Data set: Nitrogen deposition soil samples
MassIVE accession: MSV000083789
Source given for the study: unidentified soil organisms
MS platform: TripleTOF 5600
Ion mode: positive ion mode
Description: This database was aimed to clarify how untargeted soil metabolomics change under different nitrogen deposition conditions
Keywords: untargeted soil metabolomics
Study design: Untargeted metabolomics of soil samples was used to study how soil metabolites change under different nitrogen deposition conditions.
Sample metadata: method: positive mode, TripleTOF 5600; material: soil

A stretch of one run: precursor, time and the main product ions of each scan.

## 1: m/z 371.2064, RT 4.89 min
m/z | 266.9985 | 371.2018 | 355.0719 | 73.0469 | 281.0548 | 250.9748 | 308.2272 | 290.2080 | 133.0163 | 185.0970 | 147.0844 | 147.0656 | 353.2097
Height | 100 | 68 | 44 | 35 | 19 | 9 | 8 | 7 | 6 | 6 | 5 | 3 | 2

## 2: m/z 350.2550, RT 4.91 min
m/z | 46.0693 | 194.1128 | 171.1223 | 279.2464 | 123.1129 | 99.0460 | 81.0723 | 91.0575 | 80.0499
Height | 100 | 41 | 39 | 37 | 16 | 15 | 13 | 7 | 7

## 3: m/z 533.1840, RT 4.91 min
m/z | 307.0996 | 289.0878 | 339.1217 | 321.1107 | 275.0784 | 187.0777 | 177.0502 | 264.0797 | 339.1067 | 219.0784 | 137.0605 | 261.0962 | 215.0654 | 145.0318 | 251.1138 | 247.0723 | 183.1191 | 161.0662
Height | 100 | 73 | 41 | 19 | 18 | 11 | 11 | 10 | 10 | 9 | 9 | 8 | 7 | 6 | 5 | 5 | 4 | 4

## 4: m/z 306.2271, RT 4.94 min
m/z | 46.0684 | 95.0852 | 77.0407 | 149.0963 | 67.0552
Height | 100 | 18 | 16 | 8 | 5

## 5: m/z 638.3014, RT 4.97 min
m/z | 155.0694 | 638.2937 | 345.1513 | 241.1096 | 431.1857 | 621.2886 | 69.0347 | 449.1951 | 277.1324 | 535.2350 | 621.2526 | 327.1456 | 173.0809 | 603.2874 | 602.1698 | 585.3472 | 363.1668 | 455.1234
Height | 100 | 68 | 50 | 35 | 35 | 29 | 26 | 22 | 21 | 21 | 16 | 14 | 14 | 13 | 13 | 12 | 11 | 11

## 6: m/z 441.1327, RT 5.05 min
m/z | 397.1421 | 441.1362 | 349.1245 | 348.1127 | 295.2223 | 347.1112 | 323.1037 | 322.1018 | 320.0809 | 346.1015 | 384.1293 | 307.0664 | 350.1330 | 286.0272 | 321.0933 | 327.0698 | 313.0515 | 281.0536
Height | 100 | 65 | 29 | 16 | 8 | 8 | 7 | 6 | 6 | 6 | 5 | 4 | 4 | 3 | 3 | 3 | 3 | 2

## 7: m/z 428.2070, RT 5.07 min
m/z | 245.1176 | 121.0655 | 411.1775 | 171.1155 | 201.0946 | 365.1588 | 199.1184 | 365.1868 | 143.0850 | 411.1998 | 227.1114 | 382.1950 | 145.1047 | 166.0736 | 159.1255 | 251.0904 | 227.0979 | 199.1100
Height | 100 | 78 | 73 | 59 | 49 | 46 | 39 | 33 | 27 | 21 | 21 | 20 | 19 | 18 | 17 | 16 | 16 | 15

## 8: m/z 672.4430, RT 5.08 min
m/z | 672.4378 | 262.1530 | 312.2275 | 626.3222 | 199.1448 | 213.1629 | 86.0963 | 460.2887 | 332.2090
Height | 100 | 15 | 15 | 12 | 7 | 7 | 6 | 6 | 3

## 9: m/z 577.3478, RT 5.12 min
m/z | 577.3395 | 464.2966 | 549.3953 | 350.2378 | 559.2379 | 492.2806 | 252.1580 | 223.1593 | 178.1381 | 251.1374 | 251.1866
Height | 100 | 67 | 50 | 40 | 19 | 18 | 17 | 8 | 7 | 4 | 4

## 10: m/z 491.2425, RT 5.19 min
m/z | 491.2380 | 245.1226 | 473.1006 | 437.2097 | 229.1230 | 211.1231 | 209.1003 | 173.0958
Height | 100 | 59 | 13 | 12 | 9 | 8 | 8 | 5

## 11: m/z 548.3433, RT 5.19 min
m/z | 548.3423 | 387.2161 | 334.2252 | 513.2576 | 72.0860 | 245.1142 | 227.1373 | 321.1819 | 44.0534 | 86.0970
Height | 100 | 31 | 28 | 26 | 25 | 18 | 12 | 7 | 5 | 4

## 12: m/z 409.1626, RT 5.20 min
m/z | 133.0623 | 121.0616 | 147.0769 | 134.0635 | 107.0495 | 105.0691 | 134.0712
Height | 100 | 95 | 53 | 50 | 45 | 44 | 25

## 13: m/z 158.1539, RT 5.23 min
m/z | 158.1521 | 102.0905 | 46.0330 | 41.0411 | 95.0887 | 57.0700 | 41.0461
Height | 100 | 62 | 24 | 14 | 11 | 2 | 2

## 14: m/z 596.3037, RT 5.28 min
m/z | 441.1974 | 317.1481 | 307.0963 | 339.1209 | 325.1049 | 459.2017 | 357.1374 | 163.0766 | 427.1810 | 578.3071 | 161.0609 | 317.1318 | 596.3098 | 147.0442 | 179.0674 | 353.2350 | 561.1368 | 561.3386
Height | 100 | 85 | 72 | 70 | 57 | 54 | 54 | 41 | 39 | 34 | 32 | 31 | 31 | 27 | 25 | 24 | 23 | 23

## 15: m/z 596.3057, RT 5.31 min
m/z | 307.0957 | 357.1335 | 339.1205 | 161.0598 | 339.1345 | 215.0689 | 147.0435 | 317.1377 | 561.3375 | 560.3536 | 441.1947 | 177.0536 | 555.2483 | 325.1008 | 279.1085 | 137.0600 | 163.0764 | 550.2722
Height | 100 | 72 | 70 | 46 | 43 | 43 | 43 | 42 | 42 | 42 | 37 | 35 | 34 | 34 | 24 | 24 | 22 | 21

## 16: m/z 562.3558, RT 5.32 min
m/z | 545.2673 | 173.0832 | 545.2359 | 155.0715 | 562.3605 | 121.1004 | 119.0513 | 345.1718 | 86.0972 | 199.0977 | 183.1059 | 201.1153 | 111.0472 | 109.0661 | 101.0601 | 227.1247 | 95.0921 | 83.0492
Height | 100 | 46 | 32 | 26 | 18 | 13 | 13 | 11 | 11 | 9 | 8 | 8 | 5 | 5 | 5 | 5 | 4 | 3

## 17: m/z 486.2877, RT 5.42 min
m/z | 275.1750 | 100.1113 | 292.2033 | 376.2498 | 376.2740 | 302.1842 | 218.1402 | 208.1475 | 209.1258 | 218.1234 | 159.9487 | 125.0710
Height | 100 | 90 | 69 | 65 | 65 | 47 | 40 | 29 | 19 | 15 | 8 | 7

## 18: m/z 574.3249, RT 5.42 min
m/z | 574.3242 | 552.8148 | 367.1926 | 539.2911 | 544.2800 | 565.7902 | 416.7750 | 86.0995
Height | 100 | 15 | 12 | 11 | 7 | 4 | 3 | 1

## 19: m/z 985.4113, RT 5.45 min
m/z | 406.1544 | 599.2391 | 346.1243 | 599.7438 | 406.6536 | 286.0963 | 792.3341 | 226.0672 | 792.8282 | 425.1390 | 105.0687
Height | 100 | 78 | 42 | 27 | 24 | 20 | 6 | 5 | 3 | 3 | 2

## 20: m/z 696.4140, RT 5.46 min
m/z | 292.2302 | 310.2383 | 275.2005 | 208.1734 | 293.2090 | 293.2248 | 137.1000 | 310.2566 | 410.1700 | 387.1801 | 158.0475 | 410.1835 | 274.2117 | 191.1423
Height | 100 | 42 | 32 | 11 | 10 | 8 | 7 | 7 | 6 | 6 | 6 | 5 | 5 | 4

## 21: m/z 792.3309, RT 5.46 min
m/z | 388.1841 | 389.1866 | 105.0702 | 387.1829 | 405.2108 | 406.2145 | 106.0736 | 406.1518 | 268.1246 | 267.1225 | 121.0650 | 404.2082 | 346.1264 | 269.1292 | 122.0677 | 286.0974 | 147.0654 | 406.6563
Height | 100 | 71 | 40 | 25 | 23 | 16 | 14 | 12 | 11 | 10 | 9 | 8 | 7 | 4 | 4 | 4 | 4 | 3

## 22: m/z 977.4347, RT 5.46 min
m/z | 388.1793 | 105.0707 | 398.1657 | 489.2347 | 121.0636 | 267.1256 | 591.3326 | 286.0968 | 387.1849 | 106.0736 | 591.2285 | 218.0810 | 795.3207 | 278.1104 | 346.1243 | 269.1254 | 406.1550 | 389.1670
Height | 100 | 97 | 72 | 58 | 43 | 40 | 40 | 39 | 39 | 37 | 36 | 29 | 28 | 27 | 24 | 24 | 20 | 19

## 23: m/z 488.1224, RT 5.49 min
m/z | 488.1237 | 368.0613 | 185.0116 | 102.1284 | 326.1800 | 105.0719 | 124.9911 | 98.9743 | 368.0746 | 110.9746 | 215.0449 | 425.1277 | 248.0105 | 217.0576 | 263.0676 | 203.0403 | 147.0769 | 136.9920
Height | 100 | 40 | 35 | 32 | 31 | 29 | 23 | 16 | 15 | 15 | 14 | 13 | 10 | 9 | 8 | 7 | 6 | 6

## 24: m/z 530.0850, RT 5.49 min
m/z | 144.0813 | 471.1512 | 471.1250 | 247.0088 | 163.0659 | 126.9492 | 161.9650 | 289.9823 | 229.9562 | 203.9443 | 145.9323 | 233.9433 | 425.1259 | 105.0688 | 169.9651 | 141.9666 | 245.0410 | 410.0207
Height | 100 | 85 | 74 | 58 | 47 | 44 | 40 | 36 | 32 | 26 | 25 | 24 | 22 | 21 | 20 | 19 | 16 | 16

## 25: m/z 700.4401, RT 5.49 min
m/z | 296.2545 | 279.2299 | 278.2475 | 387.1722 | 261.2293 | 243.2093 | 105.0714 | 314.2646 | 121.0647 | 294.2406 | 175.1480 | 297.2514 | 279.2539 | 369.1717 | 163.1534 | 156.1349 | 69.0729
Height | 100 | 47 | 26 | 23 | 16 | 15 | 14 | 9 | 8 | 5 | 4 | 4 | 4 | 3 | 3 | 3 | 3

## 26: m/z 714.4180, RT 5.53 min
m/z | 267.1267 | 387.2020 | 310.2321 | 387.1816 | 275.2037 | 310.2532 | 111.0806 | 169.1162 | 293.2132 | 103.0547 | 136.0726 | 107.0443
Height | 100 | 90 | 54 | 53 | 51 | 40 | 40 | 40 | 39 | 23 | 9 | 8

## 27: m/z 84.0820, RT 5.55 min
m/z | 42.0376 | 41.0419 | 43.0581 | 57.9364 | 41.9121
Height | 100 | 29 | 11 | 4 | 2

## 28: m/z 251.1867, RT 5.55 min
m/z | 98.9841 | 80.9767 | 105.0727 | 161.0672 | 55.0549 | 93.0693 | 79.0566 | 45.0372 | 41.0434
Height | 100 | 36 | 21 | 19 | 15 | 10 | 9 | 5 | 3

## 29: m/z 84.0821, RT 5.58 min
m/z | 42.0375 | 41.0428 | 43.0579 | 57.9373 | 41.0245 | 67.9899 | 53.0067
Height | 100 | 29 | 22 | 4 | 4 | 3 | 2

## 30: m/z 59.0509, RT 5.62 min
m/z | 43.0215 | 41.0416 | 42.0129 | 59.0503 | 44.0280 | 42.8903
Height | 100 | 11 | 10 | 5 | 4 | 3

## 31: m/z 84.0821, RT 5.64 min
m/z | 42.0373 | 41.0419 | 43.0563 | 68.0532 | 53.0056
Height | 100 | 31 | 14 | 4 | 4

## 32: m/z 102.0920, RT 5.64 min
m/z | 43.0215 | 43.0585 | 41.0422 | 42.0365 | 60.0468 | 58.0680 | 74.0989 | 56.0589 | 44.0530
Height | 100 | 72 | 50 | 44 | 37 | 24 | 8 | 3 | 2

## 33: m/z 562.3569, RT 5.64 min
m/z | 545.2598 | 173.0815 | 545.2372 | 86.0998 | 291.1104 | 323.1256 | 491.2834 | 345.1733 | 284.1992 | 155.0712 | 545.1592 | 116.0751 | 115.0881 | 369.3005 | 72.0853 | 111.0444
Height | 100 | 73 | 44 | 40 | 32 | 29 | 28 | 18 | 16 | 16 | 7 | 7 | 7 | 6 | 4 | 3

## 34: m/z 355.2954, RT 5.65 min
m/z | 292.2272 | 293.2165 | 73.0531 | 275.2076 | 105.0722 | 257.1942 | 121.1013 | 121.0671 | 247.2125 | 95.0898 | 46.0695 | 310.2306 | 69.0742 | 267.0111 | 91.0577 | 79.0549
Height | 100 | 36 | 36 | 35 | 33 | 26 | 23 | 23 | 17 | 13 | 11 | 9 | 9 | 9 | 5 | 5

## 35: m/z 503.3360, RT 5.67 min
m/z | 503.3313 | 457.3254 | 457.3451 | 467.3087 | 187.1490 | 485.2964 | 233.1496 | 439.3242 | 205.1569 | 173.1336 | 455.3192 | 189.1665 | 367.2524 | 161.0944 | 119.0851 | 409.3119 | 403.2904 | 177.1180
Height | 100 | 35 | 22 | 19 | 15 | 14 | 13 | 13 | 10 | 8 | 8 | 5 | 5 | 5 | 4 | 4 | 4 | 3

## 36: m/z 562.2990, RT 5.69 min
m/z | 323.1237 | 425.1972 | 291.1094 | 545.2540 | 545.2748 | 544.3186 | 276.0882 | 373.1771 | 308.1185 | 509.2536 | 173.0830 | 337.2329 | 335.1352 | 323.1539 | 402.2367 | 72.0855
Height | 100 | 85 | 65 | 54 | 25 | 21 | 20 | 12 | 11 | 10 | 8 | 6 | 6 | 5 | 5 | 3

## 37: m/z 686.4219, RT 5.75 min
m/z | 669.4015 | 274.2741 | 522.3166 | 669.3651 | 86.1015 | 338.2106 | 409.2596 | 253.1938
Height | 100 | 87 | 52 | 27 | 13 | 13 | 7 | 6

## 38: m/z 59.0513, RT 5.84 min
m/z | 43.0204 | 42.0129 | 41.0402 | 59.0501 | 44.0283
Height | 100 | 16 | 6 | 5 | 3

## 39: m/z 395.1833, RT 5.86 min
m/z | 395.1824 | 349.1627
Height | 100 | 7

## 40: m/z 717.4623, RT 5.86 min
m/z | 700.4262 | 700.4585 | 389.2144 | 601.3688 | 290.1527 | 646.3793 | 700.4725 | 459.2892
Height | 100 | 30 | 25 | 25 | 22 | 19 | 7 | 5

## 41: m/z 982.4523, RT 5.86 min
m/z | 982.4408 | 327.1449 | 965.4177 | 155.0710 | 689.2990 | 517.2316 | 241.1075 | 259.1164 | 345.1516 | 431.1941 | 879.4503 | 449.2077 | 603.2406 | 603.2704 | 69.0347 | 535.2231 | 173.0791
Height | 100 | 15 | 13 | 13 | 12 | 11 | 9 | 9 | 7 | 7 | 6 | 5 | 5 | 5 | 2 | 2 | 1

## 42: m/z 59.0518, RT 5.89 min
m/z | 43.0211 | 42.0143 | 59.0511 | 53.0058 | 44.0272 | 41.0461
Height | 100 | 15 | 5 | 4 | 3 | 2

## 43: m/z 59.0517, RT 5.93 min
m/z | 43.0205 | 42.0124 | 59.0478 | 41.0403 | 53.0043
Height | 100 | 14 | 6 | 4 | 3

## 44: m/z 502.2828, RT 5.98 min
m/z | 119.0875 | 88.0780 | 291.1011 | 135.0809 | 415.2245 | 323.1259 | 281.1310 | 88.1172 | 137.0622 | 185.0970 | 107.0866 | 202.0791 | 187.1472 | 161.0627 | 121.0685 | 133.0658
Height | 100 | 39 | 21 | 19 | 16 | 14 | 14 | 12 | 10 | 10 | 9 | 8 | 5 | 5 | 4 | 3

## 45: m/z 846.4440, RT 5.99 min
m/z | 415.2106 | 119.0859 | 432.2383 | 281.1389 | 135.0811 | 397.2029 | 295.1182
Height | 100 | 29 | 25 | 14 | 10 | 4 | 4

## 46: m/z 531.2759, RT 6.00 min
m/z | 119.0860 | 531.2723 | 133.0653 | 263.1293 | 397.2047 | 411.1859 | 91.0552 | 135.0819 | 235.1498 | 111.0448 | 307.1152
Height | 100 | 17 | 14 | 11 | 4 | 3 | 3 | 3 | 2 | 2 | 2

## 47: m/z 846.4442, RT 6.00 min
m/z | 415.2123 | 119.0859 | 432.2386 | 281.1397 | 416.2227 | 135.0809 | 295.1196 | 397.2030 | 147.0661
Height | 100 | 29 | 24 | 17 | 13 | 11 | 4 | 4 | 2

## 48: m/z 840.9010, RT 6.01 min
m/z | 426.6978 | 633.7991 | 359.1607 | 292.1232 | 437.2039 | 426.1994 | 225.0848 | 158.0477 | 735.3194 | 359.6585 | 437.1821 | 633.3011 | 119.0859 | 427.2059 | 415.2119 | 135.0780 | 427.1849 | 416.2176
Height | 100 | 77 | 64 | 63 | 59 | 59 | 46 | 43 | 34 | 34 | 29 | 26 | 26 | 26 | 21 | 15 | 13 | 13

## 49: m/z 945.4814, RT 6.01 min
m/z | 531.2726 | 119.0856 | 397.2016 | 411.1797 | 307.1198 | 133.0639 | 263.1353 | 397.1797 | 945.4736 | 413.1882 | 415.2205 | 243.1107 | 531.4034 | 237.1733 | 415.1954
Height | 100 | 29 | 10 | 8 | 8 | 7 | 7 | 5 | 4 | 4 | 3 | 2 | 2 | 2 | 2

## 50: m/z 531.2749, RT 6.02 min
m/z | 119.0855 | 531.2716 | 133.0644 | 263.1258 | 91.0547 | 397.2031 | 411.1815 | 135.0802 | 307.1142
Height | 100 | 18 | 14 | 9 | 4 | 3 | 3 | 3 | 2

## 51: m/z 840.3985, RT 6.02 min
m/z | 119.0851 | 426.1942 | 633.3065 | 225.0903 | 359.1580 | 292.1225 | 438.1830 | 415.1979 | 633.8011 | 425.2086 | 736.3292 | 840.4084 | 735.3304 | 415.2181 | 531.2823 | 499.1660 | 359.6585 | 454.1503
Height | 100 | 83 | 68 | 59 | 42 | 39 | 28 | 25 | 24 | 24 | 23 | 22 | 21 | 20 | 18 | 17 | 16 | 16

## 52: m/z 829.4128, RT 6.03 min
m/z | 531.2736 | 119.0866 | 415.2117 | 135.0805 | 397.1977 | 411.1815 | 516.1576 | 263.1281 | 133.0668 | 281.1400 | 499.1550 | 295.1204 | 243.1037 | 416.2073 | 91.0554 | 829.4096 | 395.3634 | 437.1899
Height | 100 | 82 | 70 | 13 | 11 | 9 | 8 | 7 | 6 | 5 | 5 | 4 | 4 | 3 | 3 | 3 | 3 | 3

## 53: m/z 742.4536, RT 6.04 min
m/z | 415.2124 | 416.2203 | 119.0872 | 328.2797 | 292.2312 | 433.2538 | 281.1477 | 433.2455 | 310.2792 | 293.2304 | 275.1913 | 278.2477 | 296.1140 | 136.0821 | 191.1502 | 107.0859 | 328.2439 | 135.0752
Height | 100 | 53 | 51 | 20 | 18 | 17 | 16 | 15 | 14 | 14 | 12 | 11 | 10 | 7 | 6 | 6 | 5 | 5

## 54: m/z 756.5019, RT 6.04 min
m/z | 324.2934 | 307.2647 | 415.1940 | 306.2804 | 119.0884 | 135.0833 | 306.3008 | 415.2312 | 279.2279
Height | 100 | 32 | 23 | 18 | 17 | 9 | 7 | 4 | 3

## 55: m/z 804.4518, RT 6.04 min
m/z | 415.2140 | 432.2396 | 119.0864 | 281.1392 | 135.0813 | 397.1931 | 295.1140
Height | 100 | 27 | 24 | 7 | 6 | 3 | 2

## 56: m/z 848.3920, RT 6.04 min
m/z | 416.2163 | 417.2180 | 415.2131 | 119.0864 | 433.2403 | 120.0893 | 432.2385 | 434.2454 | 135.0811 | 281.1407 | 434.1891 | 282.1432 | 136.0856 | 434.6875 | 641.2853 | 300.1118 | 295.1125 | 121.0945
Height | 100 | 76 | 54 | 47 | 24 | 19 | 19 | 18 | 12 | 9 | 7 | 6 | 4 | 3 | 3 | 2 | 2 | 2

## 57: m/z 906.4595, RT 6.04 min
m/z | 415.2115 | 119.0865 | 492.2389 | 135.0803 | 437.1924 | 416.2040 | 281.1395 | 432.2295 | 417.2152 | 457.3075 | 434.6902 | 120.0892 | 136.0843 | 416.2299 | 282.1243 | 492.1257 | 492.2705 | 491.1298
Height | 100 | 37 | 32 | 15 | 11 | 10 | 10 | 8 | 8 | 6 | 6 | 6 | 4 | 3 | 3 | 3 | 3 | 3

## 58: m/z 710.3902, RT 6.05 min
m/z | 415.2107 | 119.0859 | 296.2616 | 296.2128 | 432.2509 | 395.1855 | 437.1969 | 692.3929 | 657.3895 | 295.1232 | 129.0627 | 397.1814 | 295.2166 | 135.0912 | 251.1927
Height | 100 | 30 | 13 | 13 | 10 | 8 | 7 | 6 | 5 | 5 | 5 | 4 | 4 | 2 | 2

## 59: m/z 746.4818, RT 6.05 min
m/z | 437.1935 | 415.2119 | 332.2802 | 119.0865 | 416.2198 | 332.2230 | 432.2360 | 417.2258 | 433.2400 | 135.0836 | 438.1925 | 434.2544 | 296.2584 | 314.2725 | 282.1421 | 417.2012 | 280.2402 | 281.1330
Height | 100 | 50 | 32 | 25 | 25 | 22 | 13 | 9 | 7 | 7 | 6 | 6 | 5 | 5 | 4 | 4 | 3 | 3

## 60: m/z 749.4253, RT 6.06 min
m/z | 437.1920 | 335.2255 | 438.1958 | 334.2331 | 654.4031
Height | 100 | 24 | 11 | 9 | 3

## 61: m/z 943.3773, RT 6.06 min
m/z | 943.3726 | 437.1913 | 395.1850 | 529.3115 | 438.1968 | 771.3405 | 625.2427 | 529.2488 | 529.3674 | 437.2129 | 416.2057 | 416.2317 | 925.5866 | 416.1323 | 296.2510
Height | 100 | 20 | 13 | 8 | 6 | 4 | 4 | 3 | 2 | 2 | 2 | 2 | 2 | 1 | 1

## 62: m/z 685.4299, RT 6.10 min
m/z | 667.4130 | 639.4193 | 668.4334 | 667.4370 | 407.2689 | 415.2082 | 668.4030 | 430.0835 | 223.1410 | 195.1447 | 341.0147 | 416.2262 | 336.2271 | 569.2833 | 313.2819 | 252.2345 | 421.2857 | 323.1242
Height | 100 | 56 | 51 | 51 | 33 | 27 | 26 | 20 | 20 | 18 | 15 | 13 | 12 | 12 | 12 | 10 | 10 | 9

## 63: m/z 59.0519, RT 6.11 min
m/z | 43.0211 | 41.0409 | 42.0124 | 42.5837 | 53.0027
Height | 100 | 7 | 7 | 4 | 2

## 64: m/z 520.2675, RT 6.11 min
m/z | 485.2961 | 237.1438 | 219.1372 | 251.1399 | 357.2790 | 282.0494 | 69.0730 | 209.1240 | 91.0576 | 467.3034 | 46.0712 | 107.0840 | 99.0807
Height | 100 | 28 | 27 | 22 | 17 | 15 | 15 | 13 | 13 | 10 | 9 | 5 | 5

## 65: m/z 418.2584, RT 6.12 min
m/z | 401.2198 | 46.0679 | 119.0846 | 137.0573 | 135.0786 | 120.0930 | 111.0429 | 129.0509 | 201.1084 | 80.0550 | 55.0564
Height | 100 | 58 | 26 | 22 | 22 | 21 | 20 | 16 | 10 | 4 | 4

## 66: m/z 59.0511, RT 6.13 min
m/z | 43.0209 | 42.0149 | 53.0049 | 44.0272 | 41.0411 | 59.0510
Height | 100 | 13 | 9 | 4 | 3 | 2

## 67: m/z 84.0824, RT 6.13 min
m/z | 42.0373 | 41.0431 | 43.0576 | 41.9116 | 68.0477 | 57.9362
Height | 100 | 27 | 18 | 3 | 3 | 2

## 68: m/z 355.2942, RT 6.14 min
m/z | 293.2163 | 321.2454 | 181.1368 | 145.0684 | 346.6815 | 120.0809 | 346.1788 | 247.2179 | 205.1224 | 84.9586 | 133.1035 | 121.1050 | 266.9937 | 117.0714 | 46.0662 | 103.0763 | 346.1898 | 73.0498
Height | 100 | 70 | 61 | 55 | 48 | 43 | 36 | 31 | 28 | 24 | 22 | 21 | 21 | 21 | 20 | 20 | 12 | 11

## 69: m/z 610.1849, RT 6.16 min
m/z | 355.0705 | 610.1887 | 221.0815 | 266.9985 | 147.0619 | 332.2284 | 281.0539 | 577.1155 | 73.0487
Height | 100 | 93 | 39 | 35 | 26 | 22 | 20 | 17 | 12

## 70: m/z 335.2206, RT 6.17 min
m/z | 317.2193 | 131.0883 | 149.0223 | 191.1119 | 121.0275
Height | 100 | 50 | 46 | 17 | 7

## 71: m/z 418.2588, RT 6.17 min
m/z | 46.0694 | 401.2159 | 201.1120 | 119.0871 | 183.0983 | 101.0582 | 201.1247 | 111.0466 | 248.0737 | 83.0487 | 80.0513 | 55.0598
Height | 100 | 76 | 59 | 37 | 37 | 31 | 29 | 29 | 11 | 6 | 6 | 5

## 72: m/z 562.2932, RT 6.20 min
m/z | 323.1275 | 425.2058 | 291.1033 | 562.2881 | 545.2620 | 425.1798 | 545.2816 | 293.0751 | 545.2432 | 509.2870 | 173.0876 | 155.0690 | 57.0733 | 260.0706
Height | 100 | 41 | 36 | 15 | 15 | 12 | 12 | 7 | 7 | 6 | 6 | 5 | 3 | 2

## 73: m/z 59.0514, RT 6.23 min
m/z | 43.0200 | 42.0123 | 42.0177 | 53.0033 | 41.0390 | 41.0452
Height | 100 | 11 | 10 | 5 | 3 | 2

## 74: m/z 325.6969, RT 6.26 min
m/z | 233.1596 | 187.1483 | 255.1511 | 95.0886 | 56.9666 | 109.1038 | 264.1534 | 242.1552 | 121.1038 | 146.1046 | 91.0562 | 105.0688 | 84.9612 | 135.1204 | 189.1681 | 141.0227 | 97.9919 | 79.0566
Height | 100 | 95 | 66 | 61 | 57 | 54 | 45 | 43 | 42 | 33 | 33 | 28 | 25 | 24 | 19 | 16 | 14 | 12
